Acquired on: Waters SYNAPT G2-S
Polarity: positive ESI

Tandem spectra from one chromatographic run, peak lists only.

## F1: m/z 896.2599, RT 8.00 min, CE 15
big peaks: 70.0643 120.0799 724.8733 731.1587 777.1233 778.7162 781.3780 807.4282 810.6127 813.1456 822.6300 825.7462 829.9470 848.6748 851.6790 852.2763 853.8224 860.4092 863.6013 870.4238 872.5353 875.8812 877.5848 881.9264 883.4067 884.1057 887.6409 887.9052 889.2535 889.3798 889.5766 889.9475 890.3140 892.2705 892.5056 893.1910.

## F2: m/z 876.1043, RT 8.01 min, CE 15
big peaks: 84.0816 86.0961 129.1017 695.5422 705.9462 740.0564 772.6854 782.3482 786.0380 796.9730 802.6843 809.9142 813.7566 819.6433 819.8882 822.1102 830.5505 834.3569 834.4698 839.6179 840.5627 844.8517 849.3691 854.8547 856.7491 860.9186 862.4109 863.6666 864.9452 868.7681 869.4406 871.2436 871.4425 872.8093 873.6846 873.7081.

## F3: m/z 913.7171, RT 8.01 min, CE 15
big peaks: 86.0960 120.0806 714.1813 731.1401 741.4197 764.9627 801.2682 808.4753 819.6042 826.4308 836.7710 848.9998 853.7009 855.9738 857.5826 867.6130 869.2831 873.9159 890.1435 900.4693 902.0574 902.2413 902.5236 903.9423 905.2073 908.7718 909.2371 909.5964 910.1884 910.5717 911.5742. mid-size peaks: 827.9021 855.3173 876.4378 892.7777 898.1390.

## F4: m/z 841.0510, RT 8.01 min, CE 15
big peaks: 70.0656 84.0809 86.0966 120.0795 129.1017 136.0735 717.4284 754.0437 761.3217 762.2726 763.4407 769.1401 770.9054 775.9247 778.9680 782.4177 783.0038 788.3459 789.2245 790.1509 794.9679 801.7636 809.8148 810.7858 813.8998 816.1757 821.7324 822.3769 824.4990 826.7479 832.7734 836.1935 839.0215. mid-size peaks: 778.3041 834.0601 835.3707.

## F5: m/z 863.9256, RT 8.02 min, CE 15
big peaks: 86.0964 120.0805 549.0601 653.4076 720.2190 740.1642 752.6223 779.7108 805.4047 813.3130 816.4937 831.9543 832.3517 837.7847 839.1279 840.8312 849.1312 849.7979 850.5110 851.3172 856.2639 858.8339 860.1094. mid-size peaks: 84.0791 129.1030 625.9104 813.1314 814.2173 824.9977 825.0681 832.9525 846.7161 847.6171 848.6992 857.8438 861.7911.

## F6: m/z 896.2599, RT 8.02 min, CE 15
big peaks: 84.0807 120.0805 129.1024 136.0747 683.5106 699.7857 702.7170 769.4150 772.7994 779.6466 785.4007 792.1806 796.2141 799.7147 803.1425 810.3798 824.9286 840.2798 843.5651 847.8103 856.5517 862.0292 864.6883 865.1355 866.2643 867.9876 869.7972 874.5923 879.2416 886.6826 889.3224 890.3616 890.5635 891.8165 893.6783. mid-size peaks: 674.6174.

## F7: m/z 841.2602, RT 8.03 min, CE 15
big peaks: 82.9883 82.9941 105.0885 120.0800 129.1018 142.1442 437.5280 609.0209 708.4767 708.5269 735.9189 748.5452 760.8628 761.0306 761.5560 782.3680 787.4108 788.8421 795.3437 803.0866 804.4924 806.4576 808.6862 809.5616 810.8446 813.2454 817.0833 817.8766 821.3200 822.4915 825.9408 831.5988 839.0103. mid-size peaks: 713.4768 795.1184 817.7776.

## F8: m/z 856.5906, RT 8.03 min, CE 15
big peaks: 129.1027 136.0753 159.1151 586.2469 683.8289 716.3558 739.8990 746.8702 753.6207 772.4409 775.8922 778.0165 780.6092 814.5486 822.6592 826.8272 832.9062 840.3631 846.8591 850.3077 851.6780. mid-size peaks: 70.0648 666.8016 677.2714 679.8511 710.3713 773.7042 779.1526 799.4945 807.4357 810.0792 817.4143 821.2493 823.8442 841.9311 847.4287.

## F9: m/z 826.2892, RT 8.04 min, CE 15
big peaks: 70.0658 84.0809 86.0964 110.0716 120.0803 129.1018 136.0757 689.6791 715.3663 738.4142 742.9598 745.5743 748.6334 776.5925 777.1010 783.1929 783.2335 785.6299 800.2136 805.2822 812.1172 812.1453 818.6002 822.0220 822.4333. mid-size peaks: 662.0568 663.0801 695.5224 746.2037 762.4098 776.8446 792.8380 794.3340 794.9323 815.4772 824.3219.

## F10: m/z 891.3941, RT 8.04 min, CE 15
big peaks: 84.0439 84.0805 86.0964 129.1015 136.0759 717.4257 738.7273 760.2131 768.2870 817.6330 821.1224 829.7719 834.6284 847.6005 854.9532 856.8777 862.0374 862.1617 863.0492 874.2026 874.9400 878.3214 878.4124 879.2615 881.0309 883.3474 887.3529 889.0157 889.2569 889.3742 889.8904. mid-size peaks: 711.8643 759.7950 775.9618 804.4543 876.7096.

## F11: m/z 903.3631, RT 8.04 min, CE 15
big peaks: 86.0969 106.0595 120.0805 129.1013 136.0734 747.7913 756.2170 768.4261 781.3713 795.7984 796.1344 815.5060 829.2733 840.0192 842.0834 852.2993 860.0927 864.8807 883.3516 889.6011 898.8177 900.5474 901.0028 901.2402. mid-size peaks: 770.3376 804.3907 832.8775 838.3974 842.9024 845.0544 862.1992 884.2095 892.3450 894.2518 894.2837 901.3948.

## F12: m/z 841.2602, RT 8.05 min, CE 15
big peaks: 84.0811 86.0969 120.0801 129.1020 136.0756 672.7504 691.3652 748.1729 783.8517 784.7760 786.1474 794.4407 813.4229 821.2526 831.5681 833.0157 837.2888 838.6826. mid-size peaks: 657.2977 701.9798 744.9004 767.8444 787.2092 801.2791 808.9261 810.3536 811.9370 812.5272 815.2270 816.9698 818.0830 821.8757 822.7075 824.8293 837.5515 839.4940.
